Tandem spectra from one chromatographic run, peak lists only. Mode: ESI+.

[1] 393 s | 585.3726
585.3704 : 1000
209.0791 : 56
123.0409 : 47
341.2049 : 44
87.0463 : 42
137.0575 : 37
133.0845 : 36
583.3732 : 34
211.0936 : 32
89.0571 : 31

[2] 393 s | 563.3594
563.3608 : 1000
89.0603 : 54
133.0868 : 53
171.1430 : 29

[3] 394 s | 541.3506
541.3446 : 1000
237.1103 : 52
145.1214 : 50
539.2868 : 42
295.1575 : 40
157.0149 : 39
89.0597 : 38
351.1772 : 38
353.1935 : 34

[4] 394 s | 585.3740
585.3712 : 1000
583.3504 : 52
203.1689 : 49
123.0394 : 48
237.1092 : 46
295.1562 : 42
271.0919 : 39
177.1186 : 38

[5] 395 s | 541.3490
541.3450 : 1000
133.0864 : 48
295.1455 : 38
238.1174 : 31

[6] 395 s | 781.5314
781.5264 : 1000
137.0572 : 31

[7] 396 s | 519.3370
519.3333 : 1000
89.0584 : 155
133.0878 : 98
134.0908 : 58
137.0570 : 48
249.1094 : 48
256.9878 : 47

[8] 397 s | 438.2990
266.2844 : 1000
284.2969 : 389
267.2864 : 233
438.2957 : 120
81.0680 : 116
385.3050 : 105
364.2626 : 93
285.2970 : 86
155.0101 : 84
84.0818 : 79
420.2841 : 76
157.0177 : 75
165.0476 : 69
95.0841 : 66
268.2878 : 64
365.1487 : 57
137.0585 : 55
171.0320 : 51

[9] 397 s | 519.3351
519.3315 : 1000
133.0859 : 66
181.0820 : 56
89.0619 : 46
101.0588 : 39
205.0793 : 37
193.0822 : 35

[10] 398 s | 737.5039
737.5015 : 1000
148.8800 : 37
233.1906 : 37
197.0795 : 31
237.1250 : 31

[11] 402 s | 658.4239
658.4177 : 1000
89.0614 : 55
339.1971 : 53
193.0841 : 41
655.3863 : 38
123.0409 : 36
123.0786 : 33
133.0842 : 31
237.1115 : 29

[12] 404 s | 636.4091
636.4050 : 1000
633.3796 : 93
419.1825 : 39
237.1054 : 39
634.3958 : 38
89.0586 : 36
339.1357 : 31
133.0816 : 30
240.1018 : 30
159.1381 : 28

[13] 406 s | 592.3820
592.3801 : 1000
133.0863 : 52
249.1179 : 36
191.1241 : 23
123.0380 : 21
123.0802 : 21

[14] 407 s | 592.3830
592.3792 : 1000
195.0981 : 49
589.3693 : 32
133.0830 : 31
89.0587 : 29
139.0838 : 26
293.1359 : 26

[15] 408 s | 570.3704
570.3671 : 1000
89.0589 : 96
237.1117 : 37
223.1017 : 31
107.0849 : 30
147.1006 : 27
181.0860 : 25
369.1839 : 25
197.0794 : 25

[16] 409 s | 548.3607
548.3557 : 1000
371.1618 : 72
181.0829 : 61
105.0706 : 52
123.0421 : 37
197.0778 : 36

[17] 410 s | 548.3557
548.3549 : 1000
89.0597 : 70
137.0552 : 35
103.0761 : 29

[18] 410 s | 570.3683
570.3677 : 1000
133.0870 : 45
89.0605 : 44
123.0812 : 42
157.0168 : 33
568.6740 : 33
339.1848 : 32
568.3575 : 32
237.1098 : 30
419.1710 : 30
567.3613 : 30
153.0515 : 29

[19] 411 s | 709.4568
709.4479 : 1000
237.1100 : 59
123.0397 : 55

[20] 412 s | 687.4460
687.4409 : 1000
89.0590 : 60
133.0860 : 56
123.0409 : 54
685.4073 : 44
101.0962 : 41
159.1407 : 39
253.1001 : 38
237.1026 : 35

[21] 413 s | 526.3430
526.3401 : 1000
123.0403 : 66
235.1331 : 65
89.0582 : 54
133.0857 : 51
133.0997 : 49
329.1990 : 40
467.1993 : 39
267.1219 : 38
97.0628 : 38
183.1056 : 38
524.6420 : 38

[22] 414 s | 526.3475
526.3443 : 1000
181.0852 : 90
89.0599 : 83
137.0598 : 52
523.3415 : 50
355.0850 : 48
123.0417 : 48
193.0891 : 38
139.0765 : 38
133.0840 : 37

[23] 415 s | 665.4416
665.4367 : 1000
145.1234 : 58
159.1430 : 46
663.4427 : 44
133.0857 : 38
101.0985 : 38
97.0658 : 37
533.2888 : 35
139.0814 : 34

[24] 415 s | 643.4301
643.4235 : 1000
640.4136 : 43
159.1401 : 40
129.0934 : 32
89.0593 : 29

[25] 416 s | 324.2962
264.2731 : 1000
265.2775 : 227
252.2724 : 211
93.0722 : 43
265.1055 : 37
222.2263 : 36
121.0659 : 31

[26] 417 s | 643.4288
643.4256 : 1000
561.4005 : 35
641.4060 : 30
301.1512 : 28
311.1632 : 27
237.1130 : 26
309.1413 : 26

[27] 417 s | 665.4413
665.4335 : 1000
663.3495 : 339
237.1106 : 48
275.0980 : 42
89.0584 : 40
197.0789 : 39
367.1687 : 39

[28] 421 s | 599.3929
599.3893 : 1000
596.3948 : 96
212.1634 : 59
364.2809 : 44
597.3845 : 42
133.0851 : 39
89.0607 : 35
209.0775 : 32
309.1262 : 31
295.1472 : 31
205.1402 : 29

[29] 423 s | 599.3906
599.3862 : 1000
596.3856 : 470
597.3931 : 73
133.0855 : 70
159.1355 : 51
123.0426 : 46
164.9197 : 43
164.1156 : 39
345.2336 : 39
353.1897 : 38
123.0775 : 36

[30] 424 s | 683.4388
683.4337 : 1000
680.4277 : 67
181.0820 : 56
295.1533 : 56
203.1662 : 50

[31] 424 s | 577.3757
577.3757 : 1000
575.3220 : 52
133.0857 : 49
101.0947 : 46
159.1378 : 43
307.1482 : 38
575.4067 : 37
164.9178 : 33

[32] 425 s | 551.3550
551.3566 : 1000
548.6809 : 48
548.8533 : 38
295.1529 : 24
549.3494 : 22
181.0832 : 19
345.2377 : 18
465.2780 : 18
279.1174 : 18

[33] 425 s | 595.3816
595.3815 : 1000
593.0415 : 79
592.6993 : 50
593.3785 : 48
237.1096 : 47
121.0662 : 43
221.1105 : 34
123.0432 : 32

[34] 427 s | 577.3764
577.3756 : 1000
575.3870 : 86
212.0986 : 77
311.1457 : 69
575.3126 : 58
361.2353 : 56
473.3057 : 53

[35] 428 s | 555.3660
555.3636 : 1000
552.3558 : 152
237.1151 : 82
123.0406 : 79
209.0767 : 64
181.0784 : 64
278.1551 : 53
193.0853 : 51
80.9459 : 50
553.2894 : 49
137.0570 : 45
283.1137 : 45
123.0821 : 43
221.1146 : 42
309.1722 : 41
395.2004 : 40
553.3409 : 39

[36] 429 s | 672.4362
672.4346 : 1000
133.0854 : 60
181.0851 : 42
128.9511 : 40
267.1178 : 38
385.1752 : 36

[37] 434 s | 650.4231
650.4324 : 1000
385.1756 : 77
133.0880 : 58
164.0807 : 55
311.1476 : 53
295.1524 : 52
235.1248 : 50

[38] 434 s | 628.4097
628.4100 : 1000
137.0582 : 63
209.0761 : 60
295.1588 : 60
97.0720 : 50
196.1064 : 47

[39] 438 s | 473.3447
473.3473 : 1000
137.0558 : 57
237.1143 : 45

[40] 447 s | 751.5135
751.5201 : 1000
399.1954 : 60
748.4850 : 55

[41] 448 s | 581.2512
581.2516 : 1000
579.3864 : 206
97.0627 : 50
223.0930 : 41
237.1075 : 37
323.1456 : 36
139.0070 : 28
195.0983 : 28
311.1434 : 27

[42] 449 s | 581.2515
581.2510 : 1000
579.3653 : 86
578.4248 : 34
579.3001 : 26
193.0845 : 25
578.3250 : 20

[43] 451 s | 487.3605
487.3608 : 1000
209.0820 : 29
111.0460 : 22
123.0398 : 19
80.9471 : 18
484.2912 : 16
297.1258 : 16

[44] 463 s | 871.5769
871.5738 : 1000
443.2169 : 64
197.0788 : 56
469.2331 : 47

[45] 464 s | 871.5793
871.5759 : 1000
869.4750 : 75
343.2260 : 62

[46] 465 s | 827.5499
827.5534 : 1000
343.2231 : 66
123.0416 : 49
181.0820 : 48
323.1452 : 39
95.0813 : 36

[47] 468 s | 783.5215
783.5267 : 1000
137.0578 : 76
781.5189 : 75
123.0406 : 71
782.0082 : 64
295.1522 : 54
337.1572 : 53
237.1073 : 47
780.5666 : 39

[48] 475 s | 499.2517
237.1068 : 1000
181.0831 : 909
123.0403 : 901
195.0972 : 646
165.0510 : 609
235.1289 : 431
193.0859 : 416
123.0806 : 394
251.1213 : 387
291.1642 : 380
137.0605 : 369
205.0854 : 354
307.1501 : 321
323.1538 : 321
369.1850 : 321
163.0747 : 303
267.1186 : 303
295.1514 : 303

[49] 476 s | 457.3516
457.3497 : 1000
193.0842 : 120
181.0847 : 95
343.2263 : 82
197.0803 : 72
123.0422 : 71
97.0641 : 62
195.1031 : 61
137.0574 : 61
295.1539 : 57
165.0511 : 54
209.0844 : 51
237.1103 : 47
179.0653 : 43

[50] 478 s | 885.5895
885.5919 : 1000
253.1023 : 53
883.4722 : 52
883.5853 : 40

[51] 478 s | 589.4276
589.4259 : 1000
195.0978 : 93
123.0412 : 53
181.0484 : 49

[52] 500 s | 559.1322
559.1318 : 1000
195.0996 : 137
123.0406 : 76
556.8543 : 72
197.0757 : 72
123.0823 : 71
301.0559 : 67
237.1113 : 59
216.9202 : 59
301.2105 : 59
141.0909 : 55
251.1213 : 53
223.0919 : 53
557.4266 : 52
209.0767 : 51
311.1549 : 44
267.1599 : 42
181.0864 : 41

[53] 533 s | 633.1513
633.1526 : 1000
181.0838 : 38
237.1095 : 37
123.0420 : 35
223.0659 : 35
329.1595 : 31
327.1388 : 31
355.0697 : 27
285.0109 : 23
300.0598 : 22
197.0789 : 22
281.1435 : 21
137.0585 : 21
251.1266 : 20
267.1190 : 20
209.0772 : 19
207.1020 : 19
357.0690 : 18

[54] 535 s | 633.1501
633.1505 : 1000
329.1585 : 55
209.0788 : 50
123.0376 : 49
211.0864 : 39
251.1287 : 38
253.1069 : 35
237.1116 : 33
356.0687 : 32
355.0758 : 31
179.1018 : 31
146.9987 : 30
283.1149 : 30
300.0595 : 28
95.0496 : 27
177.0871 : 27

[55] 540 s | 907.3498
907.3513 : 1000
515.1936 : 32
425.2175 : 25
471.2191 : 24
179.1011 : 23
209.0740 : 20

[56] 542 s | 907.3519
907.3502 : 1000
123.0426 : 12
303.0778 : 12
459.2218 : 10
295.1522 : 9
887.3854 : 8
327.1890 : 8
441.2110 : 7

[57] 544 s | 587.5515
587.5516 : 1000
209.0770 : 114
184.8915 : 76
237.1124 : 76
197.0759 : 70
329.1616 : 70
181.0839 : 70
242.8466 : 65
164.0784 : 63
195.1017 : 60
271.1161 : 56
97.0687 : 52
137.0568 : 50
267.1196 : 50
584.3639 : 49
238.1146 : 46
585.4425 : 45
255.1313 : 45

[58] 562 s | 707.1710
707.1706 : 1000
123.0420 : 66
301.0641 : 47
355.0685 : 43
357.0712 : 42
311.1401 : 41
237.1116 : 38
295.1458 : 36
271.1146 : 35
309.1361 : 29
300.0606 : 26
307.1492 : 25
365.1914 : 24
223.0635 : 24
409.2202 : 23
705.5168 : 23
256.8272 : 22
251.1279 : 22

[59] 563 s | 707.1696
707.1697 : 1000
123.0406 : 46
357.0657 : 41
137.0567 : 33
356.0721 : 29
197.0770 : 28
299.0699 : 22
355.0705 : 21
313.1594 : 20
705.3660 : 20
181.0832 : 19
311.1458 : 19
237.1059 : 19
287.0063 : 17
295.1521 : 16
285.0111 : 16
705.4688 : 16
369.1820 : 15

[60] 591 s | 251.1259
124.0865 : 1000
251.1257 : 390
247.1673 : 385
217.1050 : 106

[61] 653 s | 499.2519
237.1095 : 1000
181.0829 : 706
195.0991 : 559
123.0402 : 535
179.0671 : 441
295.1523 : 393
497.2747 : 378
251.1268 : 345
197.0787 : 284
235.1315 : 269
193.0846 : 262
223.0950 : 260
177.0876 : 218
255.1221 : 204
137.0577 : 203
267.1240 : 202
226.9532 : 164
253.1064 : 164

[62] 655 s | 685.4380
685.4362 : 1000
123.0416 : 57
209.0770 : 54
181.0818 : 49
137.0580 : 44
197.0783 : 41
295.1532 : 40
381.1859 : 32
237.1069 : 32
193.0861 : 28
223.0980 : 26
158.9660 : 25
323.1467 : 24
267.1167 : 22
255.1218 : 21
409.2199 : 21
132.9870 : 21
383.2050 : 21

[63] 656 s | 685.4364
685.4367 : 1000
311.1460 : 33
181.0842 : 31
123.0419 : 30
329.1576 : 25
195.0994 : 24
323.1468 : 22
237.1103 : 19
295.1541 : 17
137.0553 : 16
369.1899 : 16
209.0793 : 15
381.1853 : 13
179.0665 : 13
255.1211 : 13
325.1633 : 12
351.1406 : 11
353.1959 : 11

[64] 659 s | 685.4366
685.4363 : 1000
181.0850 : 12
237.1092 : 11
329.1575 : 10
255.1189 : 10
209.0798 : 9
223.0933 : 9
197.0778 : 9
323.1485 : 8
311.1498 : 8
295.1516 : 8
123.0391 : 7
179.0676 : 7
385.1841 : 7
251.1227 : 7
137.0569 : 6
381.1879 : 6
683.4380 : 6

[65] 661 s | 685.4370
685.4368 : 1000
237.1090 : 18
123.0401 : 12
181.0816 : 10
197.0776 : 10
369.1875 : 9
195.1001 : 8
137.0558 : 8
255.1228 : 8
311.1511 : 8
295.1554 : 8
283.1145 : 7
329.1562 : 7
223.0947 : 7
293.1328 : 7
163.0711 : 6
683.3793 : 6
267.1199 : 6

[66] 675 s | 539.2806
282.2798 : 1000
283.2815 : 210
299.3056 : 184
281.2954 : 131
237.1089 : 102
181.0840 : 70
123.0412 : 52
179.0676 : 47
539.2789 : 47
295.1522 : 42
137.0582 : 41
193.0835 : 41
300.3062 : 40
179.1036 : 40
195.0990 : 39
223.0907 : 38
197.0793 : 38
311.1464 : 36

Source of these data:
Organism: Ceratotherium simum simum
Instrument: maXis
Preparation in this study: Serum extracted with methanol; C18 reversed-phase UHPLC on Bruker maXis Q-TOF, positive mode LC-MS/MS.
Run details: material: serum; treatment: digested; extract: methanol
Dataset: SD Zoo - Rhino serum - 2020
